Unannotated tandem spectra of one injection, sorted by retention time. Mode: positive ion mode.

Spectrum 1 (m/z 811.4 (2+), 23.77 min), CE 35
pic 308.1 / 5; pic 666.2 / 20; pic 680.1 / 60; pic 681.0 / 16; pic 722.4 / 8; pic 723.1 / 14; pic 736.3 / 68; pic 737.0 / 100; pic 788.1 / 23; pic 789.0 / 8; pic 793.0 / 7; pic 793.9 / 7; pic 1065.4 / 9; pic 1066.5 / 8; pic 1164.5 / 19; pic 1165.6 / 16; pic 1221.6 / 8; pic 1222.5 / 7

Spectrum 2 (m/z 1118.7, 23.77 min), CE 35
pic 681.3 / 35; pic 896.7 / 13; pic 955.6 / 34; pic 962.4 / 100; pic 1005.6 / 23; pic 1100.5 / 8

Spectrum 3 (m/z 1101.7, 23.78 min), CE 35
pic 339.2 / 5; pic 372.3 / 3; pic 391.3 / 3; pic 485.3 / 19; pic 486.3 / 7; pic 504.2 / 4; pic 514.2 / 3; pic 536.2 / 3; pic 607.3 / 13; pic 647.4 / 28; pic 665.3 / 100; pic 745.2 / 3; pic 891.3 / 6; pic 892.4 / 5; pic 970.5 / 6; pic 988.5 / 6; pic 1043.5 / 17; pic 1083.6 / 31

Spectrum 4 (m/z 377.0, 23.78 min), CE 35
pic 308.1 / 42; pic 309.0 / 100

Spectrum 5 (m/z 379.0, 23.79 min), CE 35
pic 310.0 / 31; pic 311.0 / 100

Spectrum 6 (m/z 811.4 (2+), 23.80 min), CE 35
pic 666.1 / 12; pic 680.1 / 45; pic 680.8 / 12; pic 722.4 / 5; pic 723.0 / 10; pic 736.6 / 100; pic 737.5 / 22; pic 788.2 / 20; pic 789.1 / 5; pic 793.7 / 8; pic 801.7 / 4; pic 1065.5 / 5; pic 1066.5 / 6; pic 1164.6 / 15; pic 1165.6 / 13; pic 1166.6 / 4; pic 1221.7 / 5; pic 1222.6 / 6

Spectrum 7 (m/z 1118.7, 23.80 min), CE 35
pic 649.1 / 52; pic 946.0 / 44; pic 1022.4 / 100

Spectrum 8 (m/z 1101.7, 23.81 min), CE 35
pic 339.2 / 5; pic 485.3 / 22; pic 486.4 / 5; pic 504.2 / 5; pic 514.3 / 4; pic 536.2 / 3; pic 598.3 / 4; pic 607.2 / 10; pic 647.3 / 33; pic 665.3 / 100; pic 745.4 / 4; pic 834.4 / 3; pic 891.4 / 6; pic 892.4 / 7; pic 970.5 / 5; pic 988.5 / 4; pic 1043.4 / 18; pic 1083.6 / 33

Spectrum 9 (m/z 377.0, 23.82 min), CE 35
pic 308.0 / 28; pic 309.0 / 100

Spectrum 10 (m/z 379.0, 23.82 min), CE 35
pic 310.1 / 37; pic 311.0 / 100

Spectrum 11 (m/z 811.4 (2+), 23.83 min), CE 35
pic 666.1 / 12; pic 679.8 / 20; pic 680.5 / 38; pic 722.7 / 10; pic 727.8 / 4; pic 736.6 / 100; pic 737.5 / 21; pic 788.1 / 20; pic 788.9 / 5; pic 793.3 / 8; pic 794.0 / 5; pic 801.8 / 5; pic 1065.5 / 7; pic 1164.6 / 12; pic 1165.6 / 11; pic 1166.6 / 5; pic 1221.6 / 6; pic 1222.6 / 6

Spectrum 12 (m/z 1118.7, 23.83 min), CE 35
pic 589.3 / 59; pic 668.4 / 78; pic 912.7 / 54; pic 1100.5 / 100
